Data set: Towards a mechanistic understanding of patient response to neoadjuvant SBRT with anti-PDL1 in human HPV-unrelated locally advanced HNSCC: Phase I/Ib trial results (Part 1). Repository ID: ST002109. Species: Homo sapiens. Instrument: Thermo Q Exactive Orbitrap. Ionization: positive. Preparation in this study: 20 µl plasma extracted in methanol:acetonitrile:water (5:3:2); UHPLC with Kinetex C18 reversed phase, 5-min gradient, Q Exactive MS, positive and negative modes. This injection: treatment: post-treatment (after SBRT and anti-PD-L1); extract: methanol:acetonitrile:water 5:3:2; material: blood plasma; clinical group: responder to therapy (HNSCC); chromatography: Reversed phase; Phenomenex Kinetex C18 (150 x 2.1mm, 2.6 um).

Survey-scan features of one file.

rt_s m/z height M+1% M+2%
222 103.051 6.1e4 - -
222 702.212 3.6e4 - -
222 668.175 3.3e4 - -
222 201.096 2.6e4 - -
222 298.082 2.2e4 - -
222 150.077 2.2e4 - -
222 239.118 5.1e4 - -
222 204.124 5.1e4 - -
222 164.093 3.9e4 - -
222 121.974 2.8e4 - -
222 129.102 2.6e4 - -
222 156.113 2.4e4 - -
222 185.082 2.2e4 - -
222 85.048 2.1e4 - -
222 595.135 2.0e4 - -
222 198.077 1.7e4 - -
222 109.023 1.6e4 - -
223 182.985 2.1e5 - -
223 83.081 4.9e4 - -
223 97.053 3.9e4 - -
223 160.087 3.9e4 - -
223 121.051 3.1e4 - -
223 114.079 3.0e4 - -
223 83.037 2.8e4 - -
223 99.069 1.9e4 - -
223 85.053 1.8e4 - -
223 88.096 1.7e4 - -
223 169.977 4.4e4 - -
224 130.097 1.4e4 - -
224 338.341 3.0e4 - -
224 281.164 2.0e4 - -
224 268.263 1.8e4 - -
224 83.487 1.5e4 - -
224 82.639 2.6e4 - -
225 83.041 2.3e4 - -
225 840.523 2.2e4 - -
225 866.539 1.1e4 - -
226 841.527 1.6e4 - -
226 799.541 1.5e4 - -
226 830.565 1.4e4 - -
226 796.075 1.2e4 - -
227 216.922 1.1e5 - -
227 783.067 1.2e4 - -
227 158.964 1.6e5 - -
227 242.925 3.6e4 - -
227 88.113 2.3e5 - -
227 89.069 2.2e5 - -
227 804.550 1.2e5 - -
227 118.123 8.0e4 - -
227 100.113 7.0e4 - -
227 247.166 7.0e4 - -
228 808.583 2.3e5 52 34
228 780.553 2.3e5 53 -
228 138.995 2.1e5 - -
228 354.932 2.1e5 - -
228 104.031 2.1e5 - -
228 806.569 1.8e5 50 -
228 410.761 1.7e5 - -
228 124.544 1.6e5 - -
228 412.777 1.6e5 - -
228 140.068 1.5e5 - -
228 192.062 1.5e5 - -
228 756.553 1.4e5 43 -
228 221.994 1.4e5 - -
228 768.551 1.3e5 41 -
228 225.138 1.3e5 - -
228 102.533 1.2e5 - -
228 123.046 1.1e5 - -
228 82.023 1.1e5 - -
228 185.023 1.0e5 - -
228 86.097 8.9e4 - -
228 153.033 8.6e4 - -
228 156.042 7.9e4 - -
228 146.118 6.8e4 - -
228 412.293 6.8e4 - -
228 132.102 5.4e4 - -
228 115.059 5.0e4 - -
228 326.937 5.0e4 - -
228 240.232 4.6e4 - -
228 675.543 2.1e5 43 -
228 287.633 2.1e5 - -
228 544.340 2.0e5 - -
228 182.962 2.0e5 - -
228 407.756 1.5e5 - -
228 111.541 1.4e5 - -
228 183.010 1.3e5 - -
228 163.991 1.2e5 - -
228 191.014 1.2e5 - -
228 468.308 1.1e5 - -
228 812.616 1.0e5 - -
228 208.015 1.0e5 - -
228 198.010 1.0e5 - -
228 166.064 9.5e4 - -
228 813.682 8.7e4 64 -
228 193.504 8.6e4 - -
228 202.509 8.6e4 - -
228 225.987 8.3e4 - -
228 392.761 8.3e4 - -
228 209.013 7.6e4 - -
228 182.033 6.4e4 - -
228 570.355 6.3e4 - -
228 788.543 4.9e4 - -
229 100.012 7.5e4 - -
229 125.000 6.8e4 - -
229 108.525 5.7e4 - -
229 226.216 5.1e4 - -
229 811.667 1.2e5 38 -
229 140.986 1.2e5 - -
229 785.651 1.1e5 - -
229 785.585 9.7e4 - -
229 731.604 9.3e4 - -
229 150.988 7.0e4 - -
230 141.983 2.3e5 - -
230 124.957 1.9e5 - -
230 125.530 1.7e5 - -
230 132.035 1.4e5 - -
230 119.014 1.4e5 - -
230 192.022 1.2e5 - -
230 133.993 1.2e5 - -
230 68.994 1.1e5 - -
230 110.009 1.1e5 - -
230 131.022 1.1e5 - -
230 108.523 1.1e5 - -
230 110.519 1.1e5 - -
230 91.505 1.1e5 - -
230 203.066 9.6e4 - -
230 759.636 7.8e4 - -
230 108.962 6.8e4 - -
230 288.633 6.7e4 - -
230 790.557 6.3e4 - -
230 168.999 1.8e5 - -
230 91.006 1.7e5 - -
230 702.562 1.4e5 - -
230 152.995 1.3e5 - -
230 215.980 8.7e4 - -
230 329.270 7.4e4 - -
230 194.525 6.7e4 - -
230 180.990 6.5e4 - -
230 80.050 2.0e5 - -
230 186.981 1.2e5 - -
230 137.037 1.1e5 - -
230 380.256 1.1e5 - -
230 112.520 9.8e4 - -
230 133.530 9.7e4 - -
230 166.004 8.9e4 - -
230 546.355 8.9e4 - -
230 342.278 8.2e4 - -
230 227.485 6.5e4 - -
230 481.982 6.3e4 - -
230 240.232 5.8e4 - -
231 132.035 1.6e5 - -
231 110.521 1.0e5 - -
231 131.024 1.0e5 - -
231 142.967 6.1e4 - -
231 545.342 4.9e4 - -
231 150.996 2.2e5 - -
231 157.988 1.9e5 - -
231 207.017 1.6e5 - -
231 199.015 1.3e5 - -
231 185.056 5.6e4 - -
231 494.324 4.5e4 - -
231 185.983 2.0e5 - -
231 113.017 1.8e5 - -
231 196.993 1.3e5 - -
231 226.012 1.2e5 - -
231 174.953 9.8e4 - -
231 171.076 9.2e4 - -
231 140.021 8.9e4 - -
231 112.520 8.7e4 - -
231 216.981 8.3e4 - -
231 224.992 7.7e4 - -
231 239.118 6.8e4 - -
231 125.038 6.3e4 - -
231 110.072 6.1e4 - -
231 486.960 5.9e4 - -
231 352.224 5.4e4 - -
231 114.017 4.7e4 - -
232 83.081 1.1e5 - -
232 215.984 9.5e4 - -
232 101.035 5.8e4 - -
232 114.074 4.0e4 - -
232 111.522 1.9e5 - -
232 217.979 8.2e4 - -
232 85.068 7.2e4 - -
232 297.242 5.5e4 - -
233 82.066 1.3e5 - -
233 98.985 9.7e4 - -
233 70.013 4.9e4 - -
233 82.015 4.1e4 - -
233 281.247 3.4e4 - -
233 82.639 1.1e5 - -
233 83.487 1.1e5 - -
233 115.964 7.4e4 - -
233 512.334 2.3e5 26 -
233 158.986 2.0e5 - -
233 569.343 9.4e4 - -
233 198.017 9.2e4 - -
233 140.070 7.5e4 - -
233 657.226 6.0e4 - -
234 338.341 4.7e4 - -
235 181.528 1.9e5 - -
235 182.526 8.6e4 - -
235 363.996 7.8e4 - -
235 140.011 7.2e4 - -
235 172.523 4.8e4 - -
235 146.060 4.6e4 - -
235 326.937 4.4e4 - -
235 133.097 3.7e4 - -
235 173.030 1.2e5 - -
235 656.225 1.2e5 - -
235 362.049 1.0e5 - -
235 332.038 1.0e5 - -
235 194.117 7.2e4 - -
235 169.977 6.8e4 - -
235 293.007 6.5e4 - -
235 118.065 5.9e4 - -
235 153.033 5.8e4 - -
235 109.076 5.1e4 - -
235 122.097 4.7e4 - -
235 182.033 4.6e4 - -
235 200.996 4.3e4 - -
235 322.077 4.3e4 - -
235 174.076 3.6e4 - -
236 199.029 2.2e5 - -
236 291.012 1.6e5 - -
236 321.022 1.4e5 - -
236 199.988 1.0e5 - -
236 137.987 9.9e4 - -
236 217.104 9.6e4 - -
236 83.041 9.1e4 - -
236 340.020 8.4e4 - -
236 174.957 7.8e4 - -
236 112.520 7.7e4 - -
236 323.019 7.3e4 - -
236 240.180 6.6e4 - -
236 393.002 6.0e4 - -
236 184.097 4.7e4 - -
236 161.015 4.6e4 - -
236 145.097 4.4e4 - -
236 115.087 4.1e4 - -
236 371.326 4.1e4 - -
236 241.104 4.1e4 - -
236 123.081 4.1e4 - -
236 157.134 3.8e4 - -
236 102.067 1.8e5 - -
236 159.084 5.0e4 - -
236 194.081 4.3e4 - -
236 158.961 4.1e4 - -
236 156.077 4.9e4 - -
237 173.078 1.0e5 - -
237 83.487 8.5e4 - -
237 128.951 6.3e4 - -
237 152.036 4.4e4 - -
237 201.972 3.6e4 - -
237 117.055 5.4e4 - -
237 169.997 3.7e4 - -
238 171.034 1.9e5 - -
238 115.051 6.9e4 - -
238 126.066 5.9e4 - -
238 85.067 5.9e4 - -
238 299.258 5.5e4 - -
238 379.043 5.4e4 - -
238 94.066 5.2e4 - -
238 584.205 5.0e4 - -
238 509.189 4.2e4 - -
238 171.993 4.1e4 - -
238 153.127 4.0e4 - -
238 98.014 2.3e5 - -
238 110.024 1.8e5 - -
238 195.020 1.6e5 - -
238 212.986 1.2e5 - -
238 173.201 5.0e4 - -
238 188.092 3.8e4 - -
238 175.071 3.3e4 - -
238 149.071 1.6e5 - -
238 171.959 1.4e5 - -
238 485.963 6.7e4 - -
238 137.998 6.4e4 - -
238 480.985 5.3e4 - -
238 223.015 5.2e4 - -
239 140.962 7.1e4 - -
239 147.113 6.7e4 - -
239 114.074 4.6e4 - -
239 188.075 2.4e5 - -
239 227.035 8.7e4 - -
239 85.068 6.0e4 - -
239 466.009 5.8e4 - -
239 174.112 5.5e4 - -
239 196.097 5.1e4 - -
239 143.997 4.5e4 - -
239 125.060 4.0e4 - -
239 594.157 3.5e4 - -
239 276.004 1.4e5 - -
239 486.960 9.5e4 - -
239 470.988 6.9e4 - -
239 867.089 6.3e4 - -
239 389.973 6.1e4 - -
239 647.021 5.4e4 - -
239 155.081 5.3e4 - -
239 484.020 4.6e4 - -
239 148.018 4.4e4 - -
239 550.083 4.2e4 - -
239 499.969 3.9e4 - -
239 138.091 3.6e4 - -
240 179.091 1.2e5 - -
240 464.083 1.1e5 - -
240 365.996 8.1e4 - -
240 476.952 7.9e4 - -
240 481.982 7.3e4 - -
240 181.030 4.6e4 - -
240 85.048 4.5e4 - -
240 100.012 3.7e4 - -
240 368.994 1.4e5 - -
240 689.015 1.1e5 - -
240 706.042 1.0e5 - -
240 299.055 9.6e4 - -
240 172.977 3.9e4 - -
240 406.042 3.9e4 - -
241 196.126 4.6e4 - -
241 744.013 4.4e4 - -
241 178.084 8.5e4 - -
242 154.967 1.6e5 - -
242 369.025 1.0e5 - -
242 488.999 9.8e4 - -
242 479.046 6.3e4 - -
242 83.486 6.1e4 - -
242 130.159 4.9e4 - -
242 168.123 4.9e4 - -
242 175.511 4.7e4 - -
242 127.075 4.6e4 - -
242 155.081 4.4e4 - -
242 113.108 4.1e4 - -
242 88.040 2.3e5 - -
242 202.509 5.2e4 - -
242 152.036 3.8e4 - -
242 105.043 3.4e4 - -
242 110.522 1.3e5 - -
242 125.964 4.9e4 - -
242 125.038 4.8e4 - -
242 155.070 4.8e4 - -
242 310.022 4.6e4 - -
242 170.117 4.4e4 - -
242 70.013 3.6e4 - -
242 138.091 3.6e4 - -
243 633.005 7.8e4 - -
243 196.523 6.1e4 - -
243 704.043 5.3e4 - -
243 325.977 5.2e4 - -
243 684.202 4.6e4 - -
243 201.972 3.6e4 - -
243 191.102 1.8e5 - -
243 323.980 1.8e5 - -
243 537.166 1.4e5 - -
243 324.001 1.2e5 - -
243 354.012 1.2e5 - -
243 403.967 1.2e5 - -
243 300.024 1.0e5 - -
243 370.023 9.8e4 - -
243 650.031 7.1e4 - -
243 145.170 6.8e4 - -
243 272.009 5.5e4 - -
243 168.102 5.5e4 - -
243 338.017 5.4e4 - -
243 544.071 5.3e4 - -
243 224.992 5.2e4 - -
243 356.010 5.0e4 - -
243 116.082 4.9e4 - -
243 110.009 4.9e4 - -
243 227.485 4.9e4 - -
243 241.050 4.9e4 - -
243 405.046 4.8e4 - -
243 326.937 4.6e4 - -
243 224.128 4.6e4 - -
243 205.118 4.6e4 - -
243 140.082 4.2e4 - -
243 309.986 4.2e4 - -
243 121.040 4.1e4 - -
243 447.117 4.0e4 - -
243 662.057 3.8e4 - -
243 285.040 1.6e5 - -
243 303.023 1.3e5 - -
243 244.014 1.2e5 - -
243 699.042 7.2e4 - -
243 682.016 6.1e4 - -
243 167.107 4.6e4 - -
243 518.094 3.7e4 - -
243 169.086 3.6e4 - -
244 322.077 4.4e4 - -
245 634.105 6.4e4 - -
245 85.048 3.6e4 - -
245 712.993 1.1e5 - -
245 196.097 5.7e4 - -
245 176.010 1.6e5 - -
245 195.526 1.4e5 - -
245 387.035 1.1e5 - -
245 94.066 4.0e4 - -
246 709.040 2.0e5 33 -
246 70.066 1.4e5 - -
246 290.305 1.1e5 - -
246 814.179 1.1e5 - -
